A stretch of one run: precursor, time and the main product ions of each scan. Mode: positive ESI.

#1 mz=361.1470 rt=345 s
* 70.996 (4)
* 91.054 (9)
* 98.007 (44)
* 117.070 (10)
* 131.087 (9)
* 140.054 (100)
* 141.056 (8)
* 142.050 (5)
* 171.096 (24)
* 197.075 (6)
* 252.176 (8)

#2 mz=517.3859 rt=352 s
* 124.040 (22)
* 169.102 (4)
* 395.228 (8)
* 413.243 (16)
* 414.239 (5)
* 415.282 (6)
* 431.249 (98)
* 432.248 (28)
* 447.246 (4)
* 449.260 (59)
* 450.261 (16)
* 467.269 (21)
* 468.272 (5)
* 487.380 (22)
* 488.380 (7)
* 514.354 (5)
* 515.371 (32)
* 517.386 (100)

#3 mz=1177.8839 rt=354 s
* 339.270 (6)
* 357.280 (100)
* 358.283 (26)
* 375.290 (17)
* 376.294 (5)
* 785.591 (13)
* 786.595 (7)

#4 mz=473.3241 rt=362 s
* 177.164 (5)
* 414.298 (5)
* 471.318 (8)
* 473.322 (100)

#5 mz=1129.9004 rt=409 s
* 323.275 (5)
* 341.285 (14)
* 359.296 (100)
* 360.299 (26)

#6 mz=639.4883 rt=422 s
* 321.211 (26)
* 322.216 (6)
* 339.222 (100)
* 340.227 (18)
* 357.232 (68)
* 358.236 (13)
* 375.245 (16)
* 376.247 (5)
* 639.486 (25)

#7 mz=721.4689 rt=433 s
* 343.222 (3)
* 663.467 (2)
* 721.473 (100)

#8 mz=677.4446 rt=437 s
* 200.953 (2)
* 619.445 (4)
* 620.444 (3)
* 677.445 (100)

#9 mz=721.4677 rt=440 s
* 663.477 (2)
* 721.470 (100)

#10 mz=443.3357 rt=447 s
* 344.052 (16)
* 430.128 (6)
* 443.336 (100)

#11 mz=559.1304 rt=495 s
* 559.130 (100)
* 559.521 (7)

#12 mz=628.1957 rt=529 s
* 149.047 (11)
* 207.031 (13)
* 223.065 (41)
* 224.069 (8)
* 225.055 (10)
* 267.001 (28)
* 281.054 (24)
* 285.014 (22)
* 286.014 (11)
* 299.063 (31)
* 300.065 (9)
* 331.106 (8)
* 333.120 (9)
* 341.016 (15)
* 355.072 (100)
* 356.076 (27)
* 357.067 (12)
* 359.034 (10)
* 371.102 (20)
* 429.094 (10)
* 430.091 (8)
* 431.090 (6)

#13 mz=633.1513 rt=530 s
* 184.892 (4)
* 287.009 (5)
* 299.066 (4)
* 331.110 (4)
* 333.122 (78)
* 335.129 (5)
* 345.120 (30)
* 347.132 (4)
* 356.068 (6)
* 633.148 (100)

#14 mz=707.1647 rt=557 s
* 73.048 (3)
* 89.062 (2)
* 184.889 (4)
* 223.067 (2)
* 268.997 (1)
* 343.019 (1)
* 355.072 (2)
* 357.072 (4)
* 371.105 (1)
* 431.082 (1)
* 705.462 (1)
* 707.168 (100)

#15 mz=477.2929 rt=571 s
* 91.056 (6)
* 147.118 (11)
* 177.012 (4)
* 184.890 (7)
* 253.044 (100)
* 254.048 (17)
* 309.106 (63)
* 310.099 (7)
* 365.169 (43)
* 366.171 (15)
* 461.259 (4)

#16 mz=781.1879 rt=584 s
* 73.051 (2)
* 223.061 (1)
* 226.951 (1)
* 267.006 (1)
* 268.003 (2)
* 283.048 (1)
* 284.820 (2)
* 299.067 (2)
* 342.773 (2)
* 343.019 (1)
* 352.803 (2)
* 355.067 (2)
* 356.071 (2)
* 357.070 (3)
* 359.045 (1)
* 373.098 (2)
* 374.106 (1)
* 431.088 (2)
* 520.512 (1)
* 781.187 (100)

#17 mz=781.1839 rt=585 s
* 284.815 (6)
* 299.067 (3)
* 342.783 (3)
* 344.763 (3)
* 355.072 (4)
* 356.081 (4)
* 357.070 (4)
* 725.829 (3)
* 761.161 (3)
* 781.186 (100)

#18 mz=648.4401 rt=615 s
* 216.924 (18)
* 218.920 (11)
* 318.992 (6)
* 648.438 (100)

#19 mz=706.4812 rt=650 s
* 158.964 (4)
* 200.952 (7)
* 216.926 (7)
* 226.952 (5)
* 706.481 (100)

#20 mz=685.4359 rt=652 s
* 216.923 (1)
* 685.436 (100)

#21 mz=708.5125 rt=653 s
* 216.924 (6)
* 495.269 (27)
* 496.268 (8)
* 551.329 (27)
* 552.331 (8)
* 607.390 (28)
* 608.394 (12)
* 663.453 (28)
* 664.457 (11)
* 665.457 (6)
* 706.148 (89)
* 706.482 (100)
* 706.817 (88)

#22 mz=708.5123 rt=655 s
* 495.266 (14)
* 496.269 (5)
* 551.337 (17)
* 552.332 (8)
* 607.392 (9)
* 608.400 (7)
* 663.455 (5)
* 706.148 (78)
* 706.483 (100)
* 706.817 (61)

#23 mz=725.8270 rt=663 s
* 80.949 (4)
* 158.964 (10)
* 216.924 (12)
* 218.923 (5)
* 226.952 (25)
* 685.432 (60)
* 686.440 (34)
* 687.457 (7)
* 710.971 (4)
* 725.825 (100)

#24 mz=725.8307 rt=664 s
* 90.980 (7)
* 158.965 (11)
* 200.955 (3)
* 216.925 (11)
* 218.922 (5)
* 226.951 (25)
* 420.889 (4)
* 685.432 (57)
* 686.438 (28)
* 687.445 (6)
* 724.237 (4)
* 725.830 (100)

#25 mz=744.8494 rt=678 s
* 158.965 (13)
* 216.924 (32)
* 226.952 (15)
* 396.981 (10)
* 744.840 (100)

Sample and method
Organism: Homo sapiens
Instrument: maXis
Study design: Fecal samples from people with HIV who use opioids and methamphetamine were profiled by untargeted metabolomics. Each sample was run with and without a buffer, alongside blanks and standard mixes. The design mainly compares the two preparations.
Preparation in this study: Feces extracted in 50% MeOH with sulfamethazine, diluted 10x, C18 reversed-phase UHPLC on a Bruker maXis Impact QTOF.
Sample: clinical group: HIV infection with opioid and methamphetamine addiction; treatment: no buffer; extract: 50% methanol; material: feces; method: C18 RP-UHPLC, Bruker maXis Impact
Dataset: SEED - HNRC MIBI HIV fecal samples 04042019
